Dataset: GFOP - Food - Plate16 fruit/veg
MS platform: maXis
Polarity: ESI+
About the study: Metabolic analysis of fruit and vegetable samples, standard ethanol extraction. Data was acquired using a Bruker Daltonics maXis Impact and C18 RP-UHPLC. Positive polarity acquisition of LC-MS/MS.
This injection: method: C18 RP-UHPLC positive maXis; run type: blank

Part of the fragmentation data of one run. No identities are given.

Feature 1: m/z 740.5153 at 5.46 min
mz_values: [95.0862,263.2276,599.5037,600.5087,601.5038]
intensity_values: [67,64,1000,403,120]

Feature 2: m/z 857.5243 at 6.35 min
mz_values: [265.0088,283.0180,284.0235,575.5062,576.5098,597.4899,599.5052,601.5214,602.5257,857.5166]
intensity_values: [64,1000,60,212,143,66,79,643,109,256]

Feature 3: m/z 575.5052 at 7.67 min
mz_values: [95.0849,109.0997,123.1155,137.1316,161.1316,163.1473,175.1489,239.2375,263.2355,575.5073]
intensity_values: [168,160,70,88,119,58,55,127,75,1000]

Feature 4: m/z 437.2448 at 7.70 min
mz_values: [136.9305,154.9422,172.9535,184.0729,190.9638,210.9713,228.9774,298.9864,316.9937,335.0063]
intensity_values: [604,956,1000,251,589,455,227,429,688,517]

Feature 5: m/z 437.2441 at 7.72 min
mz_values: [95.0861,136.9309,154.9415,172.9521,190.9648,228.9781,256.9752,280.9780,298.9855,316.9961]
intensity_values: [166,569,1000,318,729,292,221,166,313,509]

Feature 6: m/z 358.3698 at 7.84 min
mz_values: [88.0721,106.0848,340.3599,341.3635,358.3689]
intensity_values: [35,51,106,44,1000]

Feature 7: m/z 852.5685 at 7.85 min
mz_values: [184.0738,239.2361,263.2380,283.0201,575.5048,576.5085,577.5129,597.4869]
intensity_values: [89,45,45,724,1000,373,89,76]

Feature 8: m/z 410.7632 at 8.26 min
mz_values: [86.0950,163.0138,216.9852,319.1933,335.1878,337.2075,338.2078,339.2120,341.1846,355.2089]
intensity_values: [71,177,52,214,57,1000,239,77,94,160]

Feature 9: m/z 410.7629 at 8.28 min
mz_values: [86.0977,125.0003,163.0179,198.9682,216.9765,319.1950,320.2019,337.2060,338.2099,355.2179]
intensity_values: [88,119,152,56,55,193,76,1000,236,162]

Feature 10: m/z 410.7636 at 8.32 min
mz_values: [86.0973,125.0015,163.0157,184.0735,216.9795,319.1958,337.2059,338.2091,355.2176,356.2232]
intensity_values: [50,103,110,72,42,202,1000,225,174,54]

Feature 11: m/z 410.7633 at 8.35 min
mz_values: [86.0983,125.0009,163.0159,184.0726,216.9797,319.1954,337.2052,338.2106,355.2162]
intensity_values: [55,62,121,71,73,171,1000,183,164]

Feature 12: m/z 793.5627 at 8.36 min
mz_values: [146.9828,184.0739,502.3293,599.5077,621.4849,745.4759,782.5723,783.5770]
intensity_values: [90,1000,45,41,68,76,127,59]

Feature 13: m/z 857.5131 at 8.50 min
mz_values: [184.0749,263.2387,265.2534,283.0195,601.5212,602.5255,857.5173]
intensity_values: [42,44,40,185,1000,293,71]

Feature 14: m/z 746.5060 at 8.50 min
mz_values: [184.0733,239.2363,313.2753,335.2595,573.4896,574.4915,575.4962]
intensity_values: [215,99,80,61,1000,394,74]

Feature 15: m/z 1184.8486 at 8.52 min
mz_values: [146.9810,184.0737,185.0802,621.4850,745.4796,746.4897,782.5715,783.5782,804.5530,805.5602]
intensity_values: [121,1000,78,106,151,85,490,215,703,255]

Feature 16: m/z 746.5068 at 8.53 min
mz_values: [184.0745,185.0772,239.2372,261.2226,313.2743,335.2596,573.4886,574.4918,575.4982]
intensity_values: [252,46,59,49,72,56,1000,373,78]

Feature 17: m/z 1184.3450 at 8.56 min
mz_values: [146.9822,184.0740,621.4864,745.4795,746.4825,782.5706,783.5745,804.5526,805.5554,806.5590]
intensity_values: [78,1000,172,171,87,565,268,781,361,97]

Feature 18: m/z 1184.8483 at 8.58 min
mz_values: [146.9810,184.0741,621.4819,745.4824,746.4830,782.5738,783.5759,804.5540,805.5598,806.5507]
intensity_values: [94,1000,105,174,97,476,255,760,254,67]

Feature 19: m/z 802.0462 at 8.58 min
mz_values: [146.9821,184.0738,185.0771,502.3298,599.5051,621.4865,622.4897,745.4794,746.4833]
intensity_values: [245,1000,64,40,101,255,92,216,73]

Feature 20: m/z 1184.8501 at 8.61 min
mz_values: [146.9814,184.0735,185.0774,621.4887,745.4827,746.4803,782.5724,783.5721,804.5558,805.5604]
intensity_values: [69,1000,71,114,192,69,502,212,784,321]

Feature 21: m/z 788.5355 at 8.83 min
mz_values: [184.0741,185.0772,186.0784,784.5797,785.5813]
intensity_values: [1000,285,161,52,84]

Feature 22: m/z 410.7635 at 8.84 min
mz_values: [86.0972,124.9993,163.0158,184.0747,216.9782,319.1935,337.2067,338.2099,355.2187]
intensity_values: [72,77,127,54,56,191,1000,219,163]

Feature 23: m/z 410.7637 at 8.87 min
mz_values: [86.0967,125.0005,163.0134,181.0259,184.0750,319.1964,320.1986,337.2053,338.2126,355.2166]
intensity_values: [61,75,128,56,68,186,55,1000,210,190]

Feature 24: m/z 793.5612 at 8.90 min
mz_values: [146.9819,184.0745,185.0760,502.3317,599.5101,621.4904,622.4902,745.4783,782.5720,783.5730]
intensity_values: [111,1000,63,60,50,112,53,110,152,90]

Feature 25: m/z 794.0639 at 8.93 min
mz_values: [146.9826,184.0741,185.0767,502.3304,599.5074,621.4885,745.4796,782.5730,783.5767]
intensity_values: [123,1000,62,52,43,104,92,154,63]

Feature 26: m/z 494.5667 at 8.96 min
mz_values: [270.3100,492.5120,492.5551,494.5693]
intensity_values: [53,33,123,1000]

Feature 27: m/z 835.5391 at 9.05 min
mz_values: [184.0741,239.2387,263.2378,265.2560,313.2765,575.5054,576.5104,577.5211,578.5244,579.5323]
intensity_values: [334,78,55,65,74,831,320,1000,325,78]

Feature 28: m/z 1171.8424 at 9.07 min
mz_values: [184.0741,719.4644,745.4828,756.5539,778.5372,779.5353,782.5743,783.5743,804.5533,805.5591]
intensity_values: [1000,98,148,188,240,91,380,153,403,201]

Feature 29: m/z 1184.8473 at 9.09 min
mz_values: [146.9812,184.0739,621.4869,745.4818,746.4869,782.5710,783.5753,804.5532,805.5580,806.5627]
intensity_values: [106,1000,112,168,75,492,218,693,315,83]

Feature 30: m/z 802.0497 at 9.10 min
mz_values: [146.9823,164.9930,184.0740,599.5052,600.5086,621.4874,622.4914,745.4806,746.4839,747.4873]
intensity_values: [1000,80,924,390,142,987,340,923,323,76]

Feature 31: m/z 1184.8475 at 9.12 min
mz_values: [146.9816,184.0741,621.4872,745.4805,746.4844,782.5734,783.5762,804.5546,805.5578,806.5632]
intensity_values: [84,1000,113,160,82,490,212,673,316,72]

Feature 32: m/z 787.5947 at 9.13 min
mz_values: [184.0741,185.0772,186.0785,784.5784]
intensity_values: [1000,228,82,108]

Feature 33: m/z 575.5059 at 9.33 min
mz_values: [81.0704,95.0870,109.1007,123.1181,133.1006,137.1335,239.2418,263.2371,265.2590,575.5070]
intensity_values: [114,161,156,146,140,92,160,185,90,1000]

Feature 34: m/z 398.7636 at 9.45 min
mz_values: [86.0977,124.9998,163.0145,313.2083,319.1946,320.1991,331.2178,337.2058,338.2086,355.2200]
intensity_values: [80,109,145,51,146,77,137,1000,282,156]

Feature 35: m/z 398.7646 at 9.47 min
mz_values: [125.0006,163.0149,181.0279,184.0717,313.2090,319.1976,331.2234,337.2057,338.2062,355.2162]
intensity_values: [73,134,60,61,85,255,102,1000,279,151]

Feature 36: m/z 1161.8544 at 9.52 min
mz_values: [146.9828,184.0746,721.4784,758.5742,759.5756,780.5568,781.5601,784.5884,806.5732,807.5734]
intensity_values: [102,1000,117,349,162,457,205,170,211,98]

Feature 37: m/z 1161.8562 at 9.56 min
mz_values: [184.0745,721.4773,758.5726,759.5750,780.5549,781.5601,784.5869,785.5989,806.5698,807.5794]
intensity_values: [1000,107,327,110,395,183,211,80,217,86]

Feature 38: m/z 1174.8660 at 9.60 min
mz_values: [184.0738,623.5024,747.4948,758.5748,780.5541,781.5569,784.5876,785.5948,806.5709,807.5762]
intensity_values: [1000,64,113,170,206,107,328,98,390,156]

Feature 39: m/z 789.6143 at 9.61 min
mz_values: [184.0742,185.0774,186.0788,786.5953]
intensity_values: [1000,226,84,129]

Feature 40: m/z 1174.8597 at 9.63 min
mz_values: [146.9822,184.0742,747.4935,758.5700,780.5580,781.5608,784.5884,785.5894,806.5698,807.5756]
intensity_values: [81,1000,104,181,233,125,335,164,441,167]

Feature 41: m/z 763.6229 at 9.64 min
mz_values: [184.0741,185.0774,186.0785,760.5798]
intensity_values: [1000,264,111,128]

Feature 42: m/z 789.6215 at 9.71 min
mz_values: [184.0742,185.0774,186.0789,786.5952]
intensity_values: [1000,233,85,121]

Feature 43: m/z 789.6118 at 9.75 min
mz_values: [184.0744,185.0775,186.0789,786.5953]
intensity_values: [1000,238,87,123]

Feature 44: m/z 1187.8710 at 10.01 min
mz_values: [146.9827,184.0743,623.5057,747.4958,784.5889,785.5952,786.5970,806.5703,807.5739,808.5763]
intensity_values: [101,1000,100,184,524,257,72,678,304,94]

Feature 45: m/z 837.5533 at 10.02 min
mz_values: [184.0741,265.2526,577.5225,578.5247,579.5236]
intensity_values: [166,51,1000,475,76]

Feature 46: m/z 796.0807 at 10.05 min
mz_values: [146.9818,184.0741,185.0763,623.5027,624.5117,747.4926,748.5052,784.5907,785.5986]
intensity_values: [91,1000,84,95,45,96,44,130,71]

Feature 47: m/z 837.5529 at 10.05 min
mz_values: [184.0740,265.2534,577.5224,578.5248,579.5283]
intensity_values: [185,42,1000,393,81]

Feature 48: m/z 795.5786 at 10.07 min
mz_values: [146.9815,184.0739,185.0793,601.5231,623.5041,747.4967,784.5908,785.5907]
intensity_values: [96,1000,55,43,69,61,104,47]

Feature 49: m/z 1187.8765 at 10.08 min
mz_values: [146.9814,184.0741,623.5051,747.4974,748.5017,784.5881,785.5924,806.5703,807.5731,808.5732]
intensity_values: [77,1000,93,142,82,508,222,695,288,86]

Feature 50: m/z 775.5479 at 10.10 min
mz_values: [117.0916,146.9818,175.1327,184.0743,389.2504,447.2923,597.4902,601.5225,602.5295,721.4828]
intensity_values: [90,114,82,1000,92,74,72,220,140,141]

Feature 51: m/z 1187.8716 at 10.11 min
mz_values: [146.9818,184.0742,623.5052,747.4976,748.5001,784.5897,785.5922,806.5705,807.5724,808.5724]
intensity_values: [91,1000,94,155,78,521,220,671,294,86]

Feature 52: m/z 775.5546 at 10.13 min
mz_values: [117.0921,146.9816,184.0744,389.2505,505.3331,575.5066,597.4919,601.5182,602.5236,721.4828]
intensity_values: [86,172,1000,85,97,83,165,172,110,119]

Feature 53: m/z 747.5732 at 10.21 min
mz_values: [184.0741,185.0764,575.5056,602.5239,603.5280,747.5761]
intensity_values: [1000,54,48,78,206,47]

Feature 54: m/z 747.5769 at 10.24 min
mz_values: [184.0740,185.0774,602.5255,603.5292,747.5746]
intensity_values: [1000,61,50,128,47]

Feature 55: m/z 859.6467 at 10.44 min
mz_values: [184.0730,261.1474,283.0197,577.5196,579.4055,580.4068,599.5051,603.5362,604.5421,859.6459]
intensity_values: [76,161,815,142,124,68,71,400,132,1000]

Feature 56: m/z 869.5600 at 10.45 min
mz_values: [184.0736,274.1234,533.2584,534.2576,535.2603,592.2714,593.2775,594.2821,595.2853,869.5626]
intensity_values: [67,36,207,88,26,220,646,227,70,1000]

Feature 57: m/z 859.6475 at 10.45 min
mz_values: [184.0740,261.1449,283.0198,284.0233,577.5233,579.4037,599.5021,603.5355,604.5438,859.6459]
intensity_values: [83,152,709,64,145,121,66,296,94,1000]

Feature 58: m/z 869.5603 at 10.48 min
mz_values: [184.0723,533.2577,534.2591,592.2690,593.2768,594.2786,595.2842,869.5599]
intensity_values: [41,198,75,210,528,224,46,1000]

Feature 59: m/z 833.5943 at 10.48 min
mz_values: [117.0902,184.0739,232.0740,239.2371,389.2507,447.2931,505.3373,577.5216,578.5242,679.4567]
intensity_values: [103,1000,95,61,61,73,86,938,322,79]

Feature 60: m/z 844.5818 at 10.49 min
mz_values: [117.0910,184.0753,186.1243,389.2567,447.2946,505.3379,563.3763,621.4149,679.4553,844.5839]
intensity_values: [48,146,43,35,35,52,37,52,31,1000]

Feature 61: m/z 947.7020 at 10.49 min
mz_values: [184.0759,347.1859,601.5208,602.5198,665.4445,667.4582,823.6142,824.6141,945.6790,947.6995]
intensity_values: [68,85,43,26,37,34,48,49,51,1000]

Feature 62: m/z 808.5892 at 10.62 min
mz_values: [146.9826,184.0749,603.5396,604.5406,625.5225,626.5212,749.5129,750.5200,806.5757,808.5871]
intensity_values: [474,1000,161,74,385,126,353,142,66,630]

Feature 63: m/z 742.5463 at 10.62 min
mz_values: [95.0850,184.0746,339.2915,599.4978,601.4636,601.5250,602.5264,739.6393,740.6262]
intensity_values: [44,1000,44,68,41,408,213,109,43]

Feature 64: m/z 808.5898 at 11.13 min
mz_values: [86.0975,146.9829,603.5403,604.5441,625.5209,626.5254,749.5158,750.5159,751.5190,808.5894]
intensity_values: [89,962,321,147,654,250,631,292,84,1000]

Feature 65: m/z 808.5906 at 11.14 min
mz_values: [146.9830,467.2596,603.5393,604.5436,625.5214,626.5265,749.5146,750.5182,751.5273,808.5894]
intensity_values: [693,78,239,114,531,188,639,287,65,1000]

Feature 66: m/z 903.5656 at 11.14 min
mz_values: [538.2604,565.2488,566.2513,607.2628,624.2654,625.2697,626.2764,885.5658,886.5703,903.5699]
intensity_values: [200,357,125,111,108,812,352,216,151,1000]

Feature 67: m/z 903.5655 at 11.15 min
mz_values: [537.2563,538.2625,539.2650,565.2464,566.2498,607.2563,625.2712,626.2740,885.5627,903.5702]
intensity_values: [114,249,99,270,104,197,762,283,171,1000]

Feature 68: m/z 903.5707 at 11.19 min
mz_values: [503.2471,537.2520,538.2593,565.2477,566.2539,607.2586,625.2698,626.2725,885.5583,903.5701]
intensity_values: [130,132,238,261,155,113,837,306,210,1000]

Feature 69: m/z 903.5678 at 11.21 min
mz_values: [537.2527,538.2584,565.2483,566.2491,607.2581,625.2704,626.2737,885.5577,886.5599,903.5715]
intensity_values: [133,228,319,118,118,778,348,176,134,1000]

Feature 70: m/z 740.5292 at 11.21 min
mz_values: [120.9674,164.0083,265.2545,308.2967,577.5225,599.5057,603.5394,604.5449,697.4859,740.5230]
intensity_values: [83,280,111,75,202,187,1000,246,186,187]

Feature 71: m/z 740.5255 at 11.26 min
mz_values: [120.9663,164.0090,265.2550,577.5242,578.5258,599.5056,603.5386,604.5439,697.4821,740.5256]
intensity_values: [127,207,88,180,69,159,1000,301,93,192]

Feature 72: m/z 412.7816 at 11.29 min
mz_values: [86.0972,163.0168,184.0761,216.9800,321.2119,322.2146,339.2223,340.2269,357.2343,358.2341]
intensity_values: [76,142,107,70,173,69,1000,242,500,96]

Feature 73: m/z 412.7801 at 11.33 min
mz_values: [86.0971,125.0007,163.0158,184.0742,321.2115,322.2166,339.2227,340.2249,357.2337,358.2338]
intensity_values: [88,79,153,108,258,44,1000,260,350,114]

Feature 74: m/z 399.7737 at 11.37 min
mz_values: [163.0151,184.0721,210.9723,228.9754,313.2056,321.2126,331.2179,339.2214,340.2260,357.2327]
intensity_values: [173,132,90,100,130,123,208,1000,262,421]

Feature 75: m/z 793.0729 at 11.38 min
mz_values: [184.0745,185.0783,186.0793,187.0823,478.3314,504.3466,505.3487,603.5355,789.6180,793.0765]
intensity_values: [1000,296,187,50,77,268,93,66,144,70]

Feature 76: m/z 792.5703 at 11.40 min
mz_values: [184.0745,185.0782,186.0794,504.3464,788.6154,789.6152]
intensity_values: [1000,309,157,122,58,100]

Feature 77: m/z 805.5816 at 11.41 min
mz_values: [146.9830,265.2536,504.3476,603.5397,604.5411,625.5212,626.5270,749.5159,750.5137,805.5754]
intensity_values: [1000,110,355,496,149,914,242,988,375,102]

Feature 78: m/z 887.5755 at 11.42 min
mz_values: [549.2545,591.2643,592.2684,593.2745,608.2618,609.2736,610.2789,869.5652,870.5627,887.5751]
intensity_values: [88,1000,407,97,174,556,210,136,107,392]

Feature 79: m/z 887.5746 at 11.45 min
mz_values: [531.2385,549.2554,591.2624,592.2678,608.2661,609.2738,610.2761,869.5617,870.5634,887.5723]
intensity_values: [94,93,1000,397,182,528,211,135,80,368]

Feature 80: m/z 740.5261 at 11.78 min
mz_values: [164.0090,265.2541,308.2956,577.5171,599.4995,600.5071,603.5384,604.5417,697.4799,740.5237]
intensity_values: [188,96,81,101,81,71,1000,214,81,160]

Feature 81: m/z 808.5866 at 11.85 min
mz_values: [146.9829,504.3489,603.5397,604.5410,625.5216,626.5256,749.5153,750.5146,751.5200,808.5896]
intensity_values: [715,88,247,121,489,199,521,242,72,1000]

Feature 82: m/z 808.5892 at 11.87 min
mz_values: [86.0977,146.9830,164.9942,603.5400,604.5452,625.5216,626.5250,749.5144,750.5190,808.5887]
intensity_values: [76,696,70,263,103,504,216,624,265,1000]

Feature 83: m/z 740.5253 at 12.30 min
mz_values: [164.0096,265.2549,308.2973,577.5215,599.5052,600.5049,603.5376,604.5411,697.4781,740.5228]
intensity_values: [165,82,57,98,85,53,1000,301,76,133]

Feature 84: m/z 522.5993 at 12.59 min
mz_values: [270.3164,522.5994]
intensity_values: [20,1000]

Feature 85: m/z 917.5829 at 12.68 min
mz_values: [552.2758,579.2652,580.2690,607.2503,639.2825,640.2889,641.2889,857.5632,913.6949,917.5809]
intensity_values: [83,373,163,79,720,305,92,75,66,1000]

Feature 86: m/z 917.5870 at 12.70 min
mz_values: [565.2478,579.2635,580.2689,607.2617,639.2833,640.2817,641.2942,857.5646,885.5644,917.5817]
intensity_values: [83,312,112,81,607,120,72,71,75,1000]

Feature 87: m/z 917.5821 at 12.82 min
mz_values: [565.2464,579.2618,580.2740,607.2537,639.2803,640.2889,799.5630,885.5500,886.5674,917.5844]
intensity_values: [166,334,166,274,602,277,127,319,142,1000]

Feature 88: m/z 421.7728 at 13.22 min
mz_values: [86.0973,125.0005,163.0158,174.9896,184.0724,335.1662,339.2219,354.1960,355.1935,357.2326]
intensity_values: [331,517,736,306,482,295,1000,432,975,364]

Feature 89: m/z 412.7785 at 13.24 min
mz_values: [86.0966,124.9996,163.0160,184.0740,216.9794,321.2110,339.2212,340.2245,357.2314,358.2350]
intensity_values: [74,75,146,74,47,164,1000,204,436,105]

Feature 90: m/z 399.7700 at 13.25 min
mz_values: [154.9419,163.0156,172.9533,190.9637,228.9773,321.2098,331.2166,339.2217,340.2243,357.2314]
intensity_values: [158,181,234,143,196,184,297,1000,242,425]

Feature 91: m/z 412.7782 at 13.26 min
mz_values: [86.0970,125.0000,163.0159,184.0740,216.9775,321.2091,339.2209,340.2245,357.2308,358.2348]
intensity_values: [86,124,183,77,51,195,1000,217,493,112]

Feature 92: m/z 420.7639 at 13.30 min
mz_values: [124.9992,163.0153,184.0741,333.1522,335.1667,337.1829,339.2197,353.1789,355.1916,356.1956]
intensity_values: [242,292,220,151,402,173,182,308,1000,250]

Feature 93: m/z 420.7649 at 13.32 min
mz_values: [86.0969,124.9991,163.0149,335.1661,336.1716,337.1822,339.2218,353.1789,355.1939,356.1965]
intensity_values: [140,140,303,392,148,201,181,272,1000,153]
